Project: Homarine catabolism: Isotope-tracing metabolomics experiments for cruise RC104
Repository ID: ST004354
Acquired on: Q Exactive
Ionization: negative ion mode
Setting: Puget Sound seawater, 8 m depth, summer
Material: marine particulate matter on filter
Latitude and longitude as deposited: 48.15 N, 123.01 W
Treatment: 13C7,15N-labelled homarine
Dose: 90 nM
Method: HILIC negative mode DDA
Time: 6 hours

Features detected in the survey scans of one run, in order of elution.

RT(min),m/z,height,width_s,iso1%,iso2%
5.46,101.0231,1.5e4,16,-,-
5.46,188.0920,1.4e4,60,-,-
5.49,129.0181,5.3e4,43,-,-
5.49,61.8611,1.9e4,7,-,-
5.51,145.0508,9.4e4,9,-,-
5.51,61.0357,3.4e4,29,-,-
5.51,61.9979,3.4e4,68,-,-
5.51,146.0713,3.1e4,7,-,-
5.55,62.9840,7.1e4,26,-,-
5.55,401.8982,2.5e4,39,-,-
5.55,94.9125,1.7e4,8,-,-
5.55,189.0395,1.3e4,12,-,-
5.57,250.8913,6.8e4,31,-,-
5.57,138.0661,3.5e4,12,-,-
5.57,186.9049,3.4e4,34,-,-
5.57,65.9972,2.7e4,16,-,-
5.57,225.9260,2.5e4,30,-,-
5.57,162.9388,2.4e4,26,-,-
5.57,164.9629,2.1e4,49,-,-
5.57,124.0004,1.5e4,29,-,-
5.57,247.8919,1.4e4,7,-,-
5.57,158.9553,1.3e4,10,-,-
5.59,61.1149,1.1e5,15,-,-
5.59,245.8943,1.1e5,38,-,-
5.59,211.2792,5.3e4,16,-,-
5.59,124.9828,5.2e4,30,-,-
5.59,212.8738,4.9e4,16,-,-
5.59,111.0551,4.8e4,12,-,-
5.59,65.0132,4.8e4,17,-,-
5.59,316.9207,4.2e4,34,-,-
5.59,66.0084,3.1e4,9,-,-
5.59,180.0706,3.0e4,16,-,-
5.59,188.9031,1.4e4,14,-,-
5.61,61.0166,4.3e4,19,-,-
5.61,112.0503,1.7e4,33,-,-
5.61,115.0050,1.4e4,6,-,-
5.63,249.8926,2.2e4,31,-,-
5.63,210.9454,1.9e4,42,-,-
5.63,119.0602,1.3e4,13,-,-
5.66,73.0281,8.1e4,47,-,-
5.66,231.9429,6.7e4,34,-,-
5.66,281.2483,2.3e4,45,-,-
5.66,339.9267,1.9e4,35,-,-
5.68,103.9189,2.9e4,21,-,-
5.70,61.1153,3.3e4,21,-,-
5.70,195.9052,2.2e4,35,-,-
5.70,74.0234,1.7e4,25,-,-
5.70,265.1573,1.2e4,22,-,-
5.72,145.0508,8.8e4,9,-,-
5.72,92.0241,6.8e4,18,-,-
5.72,212.0181,4.1e4,10,-,-
5.72,163.0615,2.9e4,10,-,-
5.72,167.9516,1.4e4,16,-,-
5.74,212.1322,3.8e4,17,-,-
5.77,186.9576,2.7e4,6,-,-
5.83,61.0166,4.0e4,9,-,-
5.83,221.8741,2.3e4,21,-,-
5.83,114.9004,1.5e4,10,-,-
5.83,238.1273,1.4e4,22,-,-
5.83,131.0701,1.4e4,29,-,-
5.85,133.0508,3.0e4,16,-,-
5.85,108.0190,1.8e4,28,-,-
5.85,101.0344,1.3e4,8,-,-
5.87,61.0025,2.6e4,36,-,-
5.89,61.0168,4.2e4,12,-,-
5.89,156.9954,1.4e4,23,-,-
5.92,273.0760,2.5e4,57,-,-
5.92,163.0754,1.4e4,15,-,-
5.92,127.8961,1.3e4,79,-,-
5.92,178.0262,1.2e4,9,-,-
5.94,61.1150,9.6e4,9,-,-
5.96,211.2790,5.2e4,20,-,-
5.96,171.1017,1.8e4,15,-,-
5.96,61.8612,1.6e4,21,-,-
5.96,61.0201,1.4e4,11,-,-
5.98,61.0360,4.8e4,18,-,-
5.98,71.0125,2.6e4,24,-,-
5.98,211.7863,1.6e4,14,-,-
6.02,109.0758,1.4e4,27,-,-
6.07,74.0234,1.3e4,13,-,-
6.09,91.0387,4.4e4,24,-,-
6.09,136.0392,3.9e4,23,-,-
6.09,184.0065,1.6e4,61,-,-
6.12,145.0508,7.9e4,15,-,-
6.12,157.0509,4.6e4,12,-,-
6.12,154.0863,4.4e4,266,-,-
6.12,114.0183,3.8e4,15,-,-
6.12,132.0190,1.6e4,17,-,-
6.14,144.0597,5.2e4,26,-,-
6.14,355.1871,1.5e4,44,-,-
6.14,94.0366,1.5e4,17,-,-
6.16,121.0282,2.2e4,15,-,-
6.16,143.0564,1.7e4,25,-,-
6.16,294.1789,1.4e4,23,-,-
6.16,361.1499,1.3e4,15,-,-
6.18,172.0064,2.6e4,24,-,-
6.18,117.0907,1.4e4,44,-,-
6.21,145.0508,8.5e4,7,-,-
6.21,121.0507,4.6e4,15,-,-
6.21,133.0507,3.8e4,8,-,-
6.21,84.0271,1.3e4,9,-,-
6.23,118.0397,5.3e4,5,-,-
6.23,163.0615,3.3e4,20,-,-
6.23,116.0241,1.9e4,9,-,-
6.23,119.0602,1.8e4,7,-,-
6.23,161.0822,1.2e4,9,-,-
6.25,133.0314,3.3e4,53,-,-
6.25,215.0992,1.7e4,12,-,-
6.27,135.0663,2.0e4,15,-,-
6.30,248.9728,1.7e4,43,-,-
6.32,61.0086,1.2e4,16,-,-
6.34,61.1151,6.4e4,9,-,-
6.34,111.0187,2.6e4,22,-,-
6.34,252.9298,1.7e4,35,-,-
6.34,149.0597,1.2e4,19,-,-
6.36,120.0555,9.5e4,13,-,-
6.36,107.0431,8.1e4,12,-,-
6.36,65.0132,6.8e4,12,-,-
6.36,131.0351,6.5e4,14,-,-
6.36,148.0506,6.1e4,14,-,-
6.36,111.0551,6.1e4,7,-,-
6.36,110.0347,5.7e4,19,-,-
6.36,159.0666,5.3e4,7,-,-
6.36,65.9972,4.5e4,5,-,-
6.36,162.0663,3.4e4,24,-,-
6.36,149.0458,2.4e4,9,-,-
6.36,135.0551,1.7e4,18,-,-
6.36,74.0234,1.6e4,15,-,-
6.36,101.0343,1.4e4,12,-,-
6.36,127.0500,1.3e4,18,-,-
6.38,141.0002,8.9e4,71,-,-
6.38,238.1273,2.4e4,31,-,-
6.38,61.0364,1.7e4,29,-,-
6.38,178.0262,1.4e4,16,-,-
6.41,167.9516,2.3e4,47,-,-
6.43,211.2791,5.4e4,16,-,-
6.43,212.8739,5.2e4,12,-,-
6.43,211.0665,1.3e4,17,-,-
6.45,61.0200,1.3e4,13,-,-
6.45,212.3614,1.3e4,17,-,-
6.48,131.0350,3.6e4,7,-,-
6.50,103.0136,2.9e4,25,-,-
6.50,103.0388,1.6e4,26,-,-
6.54,207.9443,2.5e4,54,-,-
6.54,167.9307,1.4e4,34,-,-
6.59,145.0508,9.1e4,10,-,-
6.59,158.9553,1.7e4,9,-,-
6.59,119.0603,1.7e4,6,-,-
6.59,190.0726,1.6e4,15,-,-
6.61,117.0544,1.9e4,13,-,-
6.63,148.1120,5.8e4,373,-,-
6.63,212.0187,4.5e4,19,-,-
6.63,212.1321,4.5e4,8,-,-
6.63,212.1227,2.7e4,30,-,-
6.63,212.0326,1.6e4,10,-,-
6.63,294.1790,1.3e4,16,-,-
6.65,212.0168,5.5e4,7,-,-
6.65,61.0255,2.5e4,40,-,-
6.65,61.0036,1.7e4,21,-,-
6.67,141.0002,1.0e5,20,-,-
6.67,148.0505,6.5e4,5,-,-
6.67,61.0361,5.8e4,8,-,-
6.67,163.0615,3.5e4,15,-,-
6.67,61.0162,2.6e4,21,-,-
6.67,90.0084,2.2e4,16,-,-
6.67,189.0773,2.0e4,30,-,-
6.67,61.0204,1.7e4,14,-,-
6.69,211.2794,6.0e4,15,-,-
6.69,212.8739,6.0e4,12,-,-
6.69,212.1305,5.3e4,7,-,-
6.69,107.0238,4.6e4,5,-,-
6.69,95.0237,4.1e4,6,-,-
6.69,105.9881,3.8e4,53,-,-
6.69,125.0345,2.9e4,14,-,-
6.69,206.0460,2.7e4,36,-,-
6.69,134.0712,2.3e4,21,-,-
6.69,79.9560,1.7e4,37,-,-
6.69,160.9483,1.5e4,82,-,-
6.69,244.9055,1.5e4,22,-,-
6.69,138.0298,1.5e4,16,-,-
6.71,96.9753,3.3e4,16,-,-
6.71,112.9843,1.6e4,54,-,-
6.71,134.9721,1.5e4,16,-,-
6.73,123.6704,1.3e4,24,-,-
6.75,164.0707,8.1e4,23,-,-
6.75,227.2009,2.7e4,85,-,-
6.75,61.0143,2.3e4,71,-,-
6.77,212.1317,5.1e4,7,-,-
6.77,94.0034,1.5e4,12,-,-
6.77,113.0344,1.4e4,12,-,-
6.80,179.9575,3.8e4,17,-,-
6.80,121.0282,2.8e4,68,-,-
6.80,182.9304,1.4e4,25,-,-
6.82,157.0147,9.3e4,238,-,-
6.82,146.0964,2.7e4,34,-,-
6.84,65.0132,8.2e4,9,-,-
6.84,131.0351,6.4e4,8,-,-
6.84,68.0129,5.4e4,22,-,-
6.84,150.0662,5.4e4,17,-,-
6.84,122.0347,5.3e4,10,-,-
6.84,163.0616,5.2e4,8,-,-
6.84,133.0506,4.0e4,9,-,-
6.84,146.0713,3.0e4,19,-,-
6.84,108.0190,2.9e4,21,-,-
6.84,177.0773,2.2e4,12,-,-
6.84,164.0343,2.0e4,52,-,-
6.84,165.0772,2.0e4,18,-,-
6.84,82.0479,1.8e4,29,-,-
6.84,149.0458,1.7e4,15,-,-
6.84,135.0664,1.5e4,18,-,-
6.84,123.6923,1.2e4,16,-,-
6.86,120.0554,9.3e4,9,-,-
6.86,105.0445,8.6e4,7,-,-
6.86,134.0348,6.9e4,9,-,-
6.86,136.0504,6.6e4,10,-,-
6.86,148.0505,6.4e4,9,-,-
6.86,118.0398,6.2e4,8,-,-
6.86,130.0398,5.9e4,9,-,-
6.86,157.0509,5.6e4,8,-,-
6.86,171.0667,5.6e4,8,-,-
6.86,186.0776,4.3e4,15,-,-
6.86,147.0665,3.8e4,24,-,-
6.86,159.0666,3.7e4,17,-,-
6.86,137.0345,3.5e4,9,-,-
6.86,96.0554,3.2e4,10,-,-
6.86,204.9124,3.0e4,78,-,-
6.86,175.0615,2.6e4,32,-,-
6.86,121.0395,2.5e4,15,-,-
6.86,212.0245,2.3e4,48,-,-
6.86,108.0554,2.1e4,48,-,-
6.86,116.0241,2.0e4,9,-,-
6.88,138.0185,2.4e4,24,-,-
6.88,215.0820,2.1e4,29,-,-
6.88,211.0619,1.6e4,75,-,-
6.88,143.0702,1.3e4,8,-,-
6.90,188.9385,5.3e4,84,-,-
6.90,228.9313,3.8e4,68,-,-
6.90,74.0234,1.6e4,38,-,-
6.92,96.9761,5.7e4,62,-,-
6.92,96.9343,3.5e4,160,-,-
6.92,212.0261,1.9e4,67,-,-
6.94,355.1870,1.5e4,29,-,-
6.96,61.1149,1.0e5,20,-,-
6.96,294.9033,2.6e4,11,-,-
6.98,121.0506,8.5e4,9,-,-
6.98,141.0002,8.4e4,67,-,-
6.98,61.0166,2.5e4,9,-,-
6.98,136.8620,2.1e4,38,-,-
6.98,108.0384,2.1e4,14,-,-
6.98,157.0103,1.9e4,29,-,-
6.98,146.0349,1.8e4,14,-,-
6.98,173.0456,1.4e4,30,-,-
7.00,166.9564,3.7e4,79,-,-
7.00,135.0301,2.3e4,25,-,-
7.00,61.9920,1.5e4,9,-,-
7.00,154.9464,1.4e4,37,-,-
7.00,61.9839,1.4e4,11,-,-
7.03,228.0694,3.0e4,25,-,-
7.03,103.0136,1.5e4,24,-,-
7.05,96.9587,9.0e4,128,-,-
7.05,160.0605,2.1e4,14,-,-
7.07,140.9851,7.0e4,22,-,-
7.07,162.9590,6.8e4,83,-,-
7.07,61.0165,3.3e4,5,-,-
7.07,89.0283,3.0e4,19,-,-
7.07,116.8985,1.6e4,11,-,-
7.07,182.9304,1.4e4,39,-,-
7.07,250.0362,1.4e4,29,-,-
7.09,97.0394,4.0e4,52,-,-
7.09,118.9407,2.1e4,9,-,-
7.09,272.0184,1.8e4,42,-,-
7.11,101.0595,7.3e4,269,-,-
7.11,212.0186,3.5e4,14,-,-
7.11,114.9004,3.1e4,49,-,-
7.11,222.9106,2.0e4,39,-,-
7.11,188.0919,1.8e4,42,-,-
7.11,248.9729,1.3e4,14,-,-
7.13,139.9744,2.1e4,39,-,-
7.13,139.9164,1.6e4,89,-,-
7.13,131.0702,1.4e4,14,-,-
7.15,133.0507,4.2e4,6,-,-
7.15,157.0509,3.8e4,13,-,-
7.15,172.0618,1.9e4,34,-,-
7.17,138.9404,1.8e4,65,-,-
7.19,61.1149,9.5e4,14,-,-
7.19,211.0664,1.6e4,33,-,-
7.19,133.0588,1.4e4,10,-,-
7.19,146.0349,1.2e4,9,-,-
7.22,212.0939,9.3e4,6,-,-
7.22,112.9843,2.0e4,122,-,-
7.23,244.9053,1.7e4,26,-,-
7.26,122.9663,6.8e4,103,-,-
7.26,133.0507,3.5e4,8,-,-
7.26,101.0231,2.5e4,62,-,-
7.28,85.0281,6.4e4,81,-,-
7.28,152.0012,2.2e4,23,-,-
7.28,121.0395,2.1e4,24,-,-
7.28,113.0344,1.6e4,11,-,-
7.28,152.0455,1.4e4,12,-,-
7.28,109.0758,1.4e4,28,-,-
7.30,158.0072,6.8e4,70,-,-
7.30,65.9972,3.3e4,11,-,-
7.30,207.9442,1.7e4,28,-,-
7.32,61.0162,2.6e4,14,-,-
7.34,212.0544,8.9e4,10,-,-
7.34,202.0726,1.6e4,23,-,-
7.36,82.9528,5.0e4,6,-,-
7.36,170.0812,1.6e4,23,-,-
7.36,181.9579,1.4e4,14,-,-
7.36,312.9014,1.3e4,33,-,-
7.38,211.2781,4.7e4,13,-,-
7.38,95.0237,4.3e4,11,-,-
7.41,171.1017,1.3e4,29,-,-
7.42,130.0398,5.7e4,21,-,-
7.42,124.0504,4.5e4,30,-,-
7.42,222.9142,2.6e4,79,-,-
7.42,281.2480,1.6e4,12,-,-
7.42,167.9516,1.4e4,12,-,-
7.42,61.0076,1.3e4,27,-,-
7.45,225.9427,1.4e4,35,-,-
7.45,117.0908,1.3e4,49,-,-
7.47,136.8619,2.0e4,22,-,-
7.49,117.0544,1.9e4,37,-,-
7.49,165.0771,1.5e4,14,-,-
7.51,145.0508,1.1e5,11,-,-
7.51,131.0351,7.3e4,5,-,-
7.51,118.0398,7.0e4,6,-,-
7.51,121.0507,6.7e4,11,-,-
7.51,107.0431,6.4e4,28,-,-
7.51,133.0508,6.2e4,5,-,-
7.51,171.0667,5.6e4,6,-,-
7.51,246.9293,4.7e4,41,-,-
7.51,96.0554,4.6e4,5,-,-
7.51,163.0615,3.9e4,20,-,-
7.51,90.0084,2.7e4,26,-,-
7.51,61.0167,2.5e4,9,-,-
7.51,199.0094,2.2e4,28,-,-
7.51,100.9448,2.0e4,21,-,-
7.51,135.0552,1.8e4,43,-,-
7.51,216.0883,1.8e4,6,-,-
7.51,212.0252,1.7e4,40,-,-
7.51,158.9553,1.5e4,34,-,-
7.51,262.9034,1.4e4,31,-,-
7.51,95.9843,1.4e4,20,-,-
7.53,91.0207,6.2e4,39,-,-
7.53,104.9267,3.2e4,54,-,-
7.53,127.8961,1.6e4,73,-,-
7.55,130.0861,1.1e5,44,-,-
7.55,158.0072,7.0e4,124,-,-
7.55,96.9761,5.1e4,10,-,-
7.55,248.9727,1.3e4,37,-,-
7.58,136.8619,3.0e4,13,-,-
7.66,92.0240,1.1e5,7,-,-
7.66,131.0351,8.8e4,7,-,-
7.66,136.0504,7.2e4,8,-,-
7.66,171.0666,6.4e4,7,-,-
7.66,148.0505,6.4e4,8,-,-
7.66,122.0346,6.4e4,5,-,-
7.66,157.0509,5.3e4,8,-,-
7.66,133.0507,5.1e4,8,-,-
7.66,159.0664,4.9e4,7,-,-
7.66,186.0776,4.6e4,8,-,-
7.66,144.0555,3.9e4,5,-,-
7.66,121.0395,3.8e4,7,-,-
7.66,107.0238,3.7e4,9,-,-
7.66,93.0081,3.4e4,7,-,-
7.66,175.0616,3.3e4,31,-,-
7.66,146.0712,3.1e4,8,-,-
7.66,149.0458,2.6e4,12,-,-
7.66,108.0190,2.5e4,14,-,-
7.66,116.0241,2.3e4,21,-,-
7.66,161.0822,2.1e4,37,-,-
7.66,135.0664,2.0e4,33,-,-
7.66,123.0187,1.8e4,50,-,-
7.66,119.0602,1.7e4,39,-,-
7.66,190.0724,1.6e4,13,-,-
7.66,131.0086,1.6e4,10,-,-
7.66,268.0707,1.3e4,22,-,-
7.66,96.9104,1.3e4,16,-,-
7.66,143.0703,1.2e4,12,-,-
7.69,61.1149,8.4e4,12,-,-
7.71,61.0361,3.7e4,23,-,-
7.71,125.0344,2.5e4,8,-,-
7.71,177.0771,2.3e4,8,-,-
7.71,110.0428,1.5e4,21,-,-
7.71,133.0588,1.3e4,17,-,-
7.73,134.8649,3.8e4,102,-,-
7.73,212.1323,3.1e4,14,-,-
7.73,90.9322,2.7e4,112,-,-
7.77,116.8986,1.9e4,29,-,-
7.79,172.9569,4.8e4,127,-,-
7.81,132.8666,1.0e5,112,-,-
7.81,82.9528,4.9e4,68,-,-
7.81,65.9972,2.3e4,19,-,-
7.81,164.0342,2.1e4,65,-,-
7.81,154.9463,1.8e4,67,-,-
7.84,61.0166,2.6e4,19,-,-
7.84,98.9325,1.9e4,102,-,-
7.84,92.9276,1.6e4,34,-,-
7.86,212.0173,3.3e4,23,-,-
